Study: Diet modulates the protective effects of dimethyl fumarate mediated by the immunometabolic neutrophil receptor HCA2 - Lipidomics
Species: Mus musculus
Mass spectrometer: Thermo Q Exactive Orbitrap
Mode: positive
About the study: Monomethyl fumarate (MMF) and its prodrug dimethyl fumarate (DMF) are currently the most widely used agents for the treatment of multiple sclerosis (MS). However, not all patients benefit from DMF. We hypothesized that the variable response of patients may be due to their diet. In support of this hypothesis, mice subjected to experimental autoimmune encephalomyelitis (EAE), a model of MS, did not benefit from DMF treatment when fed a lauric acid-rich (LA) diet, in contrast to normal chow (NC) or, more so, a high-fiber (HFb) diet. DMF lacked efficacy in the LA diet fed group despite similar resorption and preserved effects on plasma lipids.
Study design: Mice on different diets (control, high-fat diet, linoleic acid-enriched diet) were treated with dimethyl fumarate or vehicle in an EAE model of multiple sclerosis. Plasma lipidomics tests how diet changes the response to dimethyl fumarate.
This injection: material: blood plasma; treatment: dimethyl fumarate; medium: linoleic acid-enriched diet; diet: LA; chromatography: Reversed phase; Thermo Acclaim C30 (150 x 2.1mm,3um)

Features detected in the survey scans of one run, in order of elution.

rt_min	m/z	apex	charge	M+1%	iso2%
19.88	663.568	1.3e6	1	49	11
19.88	481.424	1.1e6	1	38	-
19.88	535.471	9.6e5	1	39	-
19.88	888.764	7.9e5	1	45	-
19.88	507.440	7.0e5	1	38	-
19.88	919.733	6.8e5	-	-	-
19.88	889.667	6.0e5	1	70	-
19.88	801.636	5.3e5	-	-	-
19.88	481.461	5.0e5	-	-	-
19.88	370.354	4.9e5	-	-	-
19.88	1726.409	4.7e5	1	133	-
19.88	589.518	4.6e5	-	-	-
19.88	1567.303	4.4e5	-	-	-
19.88	1662.380	4.4e5	-	-	-
19.88	936.776	4.3e5	-	-	-
19.88	962.790	4.0e5	1	68	60
19.88	1540.284	3.9e5	1	109	107
19.88	852.777	3.6e5	-	-	-
19.88	1636.365	3.6e5	1	140	-
19.88	1560.336	3.5e5	1	124	60
19.88	812.785	3.4e5	1	69	-
19.88	826.761	2.8e5	-	-	-
19.88	827.655	2.8e5	-	-	-
19.88	866.779	2.4e5	-	-	-
19.93	806.723	8.9e6	1	54	-
19.93	759.646	7.7e6	1	51	15
19.93	689.584	2.3e6	1	45	-
19.93	703.621	2.0e6	1	45	-
19.93	1070.892	1.9e6	1	78	25
19.93	537.487	1.8e6	1	37	-
19.93	1574.430	1.3e6	1	77	62
19.93	865.667	1.3e6	1	70	-
19.93	1048.913	1.0e6	-	-	-
19.93	698.665	8.9e5	1	42	-
19.93	1612.365	8.4e5	1	104	54
19.93	1516.285	8.3e5	1	92	-
19.93	1572.427	6.7e5	-	-	-
19.93	1586.351	6.6e5	1	108	72
19.93	1752.425	6.3e5	1	104	-
19.93	1490.270	5.8e5	1	101	72
19.93	958.785	5.4e5	1	64	-
19.93	1030.901	4.8e5	1	79	-
19.93	1664.394	4.7e5	1	77	-
19.93	886.759	4.7e5	1	45	-
19.93	775.621	4.6e5	1	44	-
19.93	1688.397	4.3e5	1	106	68
19.93	893.721	4.2e5	-	-	-
19.93	1438.443	4.1e5	1	125	-
19.93	649.518	3.1e5	-	-	-
19.93	786.767	2.9e5	-	-	-
19.93	1592.318	2.7e5	-	-	-
19.93	1802.441	2.4e5	1	106	-
19.93	1714.404	2.4e5	1	130	-
19.93	1514.270	2.3e5	1	143	-
19.93	1829.456	2.3e5	-	-	-
19.93	963.740	2.2e5	-	-	-
19.98	832.738	4.9e6	1	56	-
19.98	996.800	4.2e6	1	65	-
19.98	837.694	2.3e6	1	55	20
19.98	1001.755	1.9e6	1	67	32
19.98	1677.399	6.7e5	-	-	-
19.98	988.808	6.1e5	1	57	-
19.98	1778.440	6.0e5	1	142	-
19.98	1096.908	4.4e5	1	102	-
19.98	1099.913	4.1e5	1	57	-
19.98	561.487	3.8e5	1	34	-
19.98	987.811	2.9e5	-	-	-
19.98	1019.731	2.4e5	-	-	-
19.98	911.775	2.3e5	-	-	-
20.02	967.714	1.3e6	1	72	-
20.02	913.724	9.6e5	1	53	-
20.02	887.710	4.9e5	1	62	-
20.02	738.605	3.7e5	1	45	-
20.06	891.682	2.0e6	-	-	-
20.06	1049.898	1.9e6	-	-	-
20.06	1703.414	1.3e6	-	-	-
20.06	863.710	1.1e6	1	52	-
20.06	915.761	9.8e5	1	63	-
20.06	911.814	6.4e5	-	-	-
20.06	1804.456	5.9e5	1	122	-
20.06	1051.904	5.4e5	-	-	-
20.06	787.604	2.9e5	-	-	-
20.06	944.702	2.5e5	-	-	-
20.06	1666.405	2.2e5	-	-	-
20.09	917.698	2.2e6	1	63	-
20.09	1729.431	1.9e6	-	-	-
20.09	1754.442	1.6e6	1	121	-
20.09	1023.884	1.1e6	1	102	-
20.09	1781.461	1.1e6	-	-	-
20.09	571.471	6.1e5	-	-	-
20.09	940.796	5.7e5	-	-	-
20.09	597.487	5.5e5	-	-	-
20.09	997.866	3.1e5	-	-	-
20.14	1678.409	6.4e6	1	91	-
20.14	1652.389	4.5e6	1	106	-
20.14	977.754	4.2e6	1	67	-
20.14	1075.915	2.7e6	1	79	-
20.19	803.711	6.2e6	1	44	-
20.19	815.653	5.2e6	1	58	-
20.19	841.666	4.8e6	1	53	-
